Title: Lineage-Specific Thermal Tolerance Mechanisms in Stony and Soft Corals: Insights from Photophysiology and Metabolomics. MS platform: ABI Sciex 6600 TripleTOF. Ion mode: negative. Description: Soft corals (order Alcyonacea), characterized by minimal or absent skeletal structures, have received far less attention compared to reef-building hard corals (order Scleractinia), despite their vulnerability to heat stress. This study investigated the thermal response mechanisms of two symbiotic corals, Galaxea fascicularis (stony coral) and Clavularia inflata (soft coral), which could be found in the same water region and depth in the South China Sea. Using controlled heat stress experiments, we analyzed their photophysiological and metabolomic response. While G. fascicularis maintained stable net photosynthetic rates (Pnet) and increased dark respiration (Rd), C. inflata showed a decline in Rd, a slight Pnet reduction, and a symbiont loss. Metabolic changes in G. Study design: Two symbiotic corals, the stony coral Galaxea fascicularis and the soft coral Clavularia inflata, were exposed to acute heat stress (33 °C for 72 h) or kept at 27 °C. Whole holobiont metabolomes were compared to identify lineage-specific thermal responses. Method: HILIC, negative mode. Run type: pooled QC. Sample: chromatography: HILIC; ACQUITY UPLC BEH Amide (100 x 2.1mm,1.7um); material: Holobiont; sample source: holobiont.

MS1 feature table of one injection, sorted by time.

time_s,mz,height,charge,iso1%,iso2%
187,603.348,4.8e3,-,-,-
187,1136.833,4.8e3,1,54,-
187,374.992,4.4e3,-,-,-
187,1168.828,3.4e3,-,-,-
187,566.587,3.1e3,-,-,-
187,301.026,3.0e3,-,-,-
187,341.146,2.8e3,-,-,-
187,783.512,2.6e3,-,-,-
188,557.336,3.9e4,-,-,-
188,571.387,3.8e4,-,-,-
188,696.356,3.5e4,1,42,-
188,1077.780,3.3e4,1,55,19
188,710.407,2.9e4,1,49,25
188,160.025,2.3e4,-,-,-
188,712.333,2.1e4,1,34,-
188,143.071,1.7e4,-,-,-
188,409.234,1.5e4,1,22,-
188,229.155,1.5e4,1,10,-
188,650.397,1.3e4,1,34,-
188,524.275,1.1e4,1,40,-
188,423.286,1.1e4,1,22,-
188,1061.712,8.8e3,-,-,-
188,552.582,8.7e3,1,36,-
188,391.080,7.4e3,-,-,-
188,1075.760,7.1e3,-,-,-
188,639.483,6.6e3,-,-,-
188,655.357,6.5e3,-,-,-
188,572.380,6.3e3,-,-,-
188,637.350,6.2e3,-,-,-
188,652.453,5.3e3,-,-,-
188,685.492,5.0e3,-,-,-
188,250.039,4.3e3,-,-,-
188,918.624,4.0e3,-,-,-
188,667.374,3.9e3,-,-,-
188,239.091,3.7e3,-,-,-
188,435.250,3.6e3,-,-,-
188,1053.732,3.2e3,-,-,-
188,659.370,2.9e3,1,52,-
189,741.375,3.7e4,1,35,-
189,755.426,3.0e4,1,40,-
189,1050.747,2.7e4,1,28,-
189,500.276,2.3e4,1,26,9
189,443.285,1.5e4,1,22,-
189,989.690,1.5e4,1,52,-
189,1186.560,1.5e4,1,61,29
189,413.275,1.4e4,1,18,-
189,975.642,1.3e4,1,59,-
189,537.327,9.2e3,-,-,-
189,551.380,8.4e3,-,-,-
189,671.474,8.2e3,1,29,-
189,262.093,7.8e3,-,-,-
189,975.701,7.7e3,-,-,-
189,328.040,6.7e3,-,-,-
189,200.056,6.6e3,-,-,-
189,331.020,6.0e3,-,-,-
189,394.123,5.3e3,-,-,-
189,515.074,5.3e3,-,-,-
189,283.264,4.8e3,-,-,-
189,987.674,4.5e3,-,-,-
189,320.116,3.9e3,-,-,-
189,560.294,3.8e3,-,-,-
189,457.259,3.3e3,-,-,-
189,1025.699,3.0e3,-,-,-
189,271.227,2.9e3,-,-,-
189,648.385,2.8e3,-,-,-
189,150.055,2.7e3,-,-,-
189,449.248,2.5e3,-,-,-
189,304.001,2.5e3,-,-,-
189,993.478,2.5e3,-,-,-
189,754.412,2.2e3,-,-,-
189,492.344,3.4e4,1,25,-
189,138.055,1.9e4,1,7,-
189,493.093,1.5e4,1,17,-
189,142.032,1.1e4,1,16,-
189,921.498,1.0e4,1,56,-
189,1047.730,1.0e4,1,65,-
189,562.303,8.2e3,1,37,-
189,553.332,6.3e3,-,-,-
189,120.045,5.1e3,-,-,-
189,708.393,4.8e3,-,-,-
189,622.316,4.6e3,-,-,-
189,435.106,4.1e3,-,-,-
189,388.055,3.9e3,-,-,-
189,477.267,3.5e3,-,-,-
189,582.191,3.2e3,-,-,-
189,478.782,2.7e3,-,-,-
189,809.382,2.1e3,-,-,-
190,961.660,4.1e4,1,52,16
190,999.529,3.1e4,1,54,22
190,667.285,2.1e4,1,33,36
190,706.435,1.6e4,1,29,-
190,243.135,1.2e4,-,-,-
190,714.363,3.7e3,-,-,-
190,973.698,3.1e3,-,-,-
190,636.372,1.3e4,1,21,-
190,265.057,8.4e3,-,-,-
190,358.197,3.8e3,-,-,-
190,660.333,2.8e3,-,-,-
190,881.465,2.7e3,1,78,-
190,639.337,2.6e3,-,-,-
191,622.365,3.7e4,1,33,9
191,527.346,3.4e4,1,31,-
191,395.255,3.0e4,1,23,-
191,538.647,2.3e4,1,37,-
191,208.119,1.1e4,-,-,-
191,997.673,1.0e4,-,-,-
191,1163.735,1.0e4,1,60,-
191,1179.708,8.7e3,-,-,-
191,780.347,6.7e3,1,44,-
191,631.309,6.7e3,-,-,-
191,959.642,6.7e3,1,52,-
191,421.270,6.0e3,-,-,-
191,764.372,4.9e3,-,-,-
191,658.329,4.5e3,-,-,-
191,477.262,4.2e3,-,-,-
191,933.647,3.3e3,-,-,-
191,382.146,3.0e3,-,-,-
191,674.309,2.5e3,-,-,-
192,523.349,1.6e4,1,29,-
192,496.303,1.5e4,1,22,-
192,426.105,1.2e4,1,17,-
192,430.091,8.9e3,-,-,-
192,1007.699,5.1e3,-,-,-
192,339.169,3.7e3,-,-,-
192,766.367,2.8e3,-,-,-
192,923.505,2.1e3,-,-,-
192,945.668,1.8e4,1,45,-
192,919.652,1.7e4,1,42,-
192,1055.736,9.9e3,1,60,48
192,624.420,7.9e3,-,-,-
192,464.848,7.5e3,1,26,-
192,1019.759,4.6e3,-,-,-
192,344.218,3.9e3,-,-,-
192,148.007,3.8e3,-,-,-
192,551.306,3.6e3,-,-,-
192,210.043,3.5e3,-,-,-
192,579.258,2.2e3,-,-,-
193,538.349,2.9e4,1,32,-
193,452.278,2.3e4,1,25,-
193,933.660,1.0e4,-,-,-
193,159.092,9.2e3,-,-,-
193,422.191,6.9e3,1,30,-
193,416.164,3.3e3,-,-,-
194,1002.505,3.9e4,1,61,19
194,608.337,1.9e4,1,47,51
194,624.317,1.9e4,1,32,-
194,548.322,1.9e4,1,33,23
194,143.071,1.8e4,1,8,-
194,429.270,1.5e4,1,22,-
194,300.038,1.2e4,-,-,-
194,484.313,1.1e4,1,20,-
194,215.032,9.1e3,-,-,-
194,622.300,7.4e3,-,-,-
194,463.254,6.9e3,-,-,-
194,461.242,6.2e3,1,43,-
194,905.632,5.7e3,-,-,-
194,931.647,5.6e3,-,-,-
194,694.303,5.3e3,1,33,-
194,706.311,5.1e3,1,55,-
194,514.323,5.0e3,-,-,-
194,564.296,4.0e3,-,-,-
194,364.186,3.9e3,1,31,-
194,494.286,3.6e3,-,-,-
194,476.271,3.4e3,-,-,-
194,159.029,3.3e3,-,-,-
194,492.263,3.3e3,-,-,-
194,414.191,3.1e3,-,-,-
194,245.077,3.0e3,-,-,-
194,408.165,2.9e3,-,-,-
194,654.416,2.9e3,-,-,-
194,691.332,2.5e3,-,-,-
194,283.092,2.4e3,-,-,-
194,378.131,2.3e3,-,-,-
194,534.295,2.1e3,-,-,-
194,452.311,2.9e4,1,25,-
194,399.260,8.7e3,1,17,-
194,606.323,8.1e3,1,42,-
194,546.307,7.2e3,-,-,-
194,1084.550,5.5e3,1,66,24
194,971.500,5.4e3,1,51,-
194,1034.496,4.4e3,1,66,-
194,161.045,3.8e3,-,-,-
194,169.008,3.7e3,-,-,-
194,225.063,3.4e3,-,-,-
194,1007.476,3.1e3,-,-,-
194,470.294,2.9e3,-,-,-
194,955.505,2.7e3,1,52,-
194,323.089,2.6e3,-,-,-
194,259.038,2.6e3,-,-,-
194,415.185,2.5e3,-,-,-
194,334.062,2.5e3,-,-,-
194,991.480,2.4e3,-,-,-
195,450.261,9.5e3,-,-,-
195,671.513,6.3e3,1,38,-
195,116.929,5.6e3,-,-,-
195,462.295,4.3e3,-,-,-
195,690.444,3.0e3,-,-,-
195,251.051,2.3e3,-,-,-
196,512.335,2.1e4,1,23,-
196,468.272,1.8e4,1,24,-
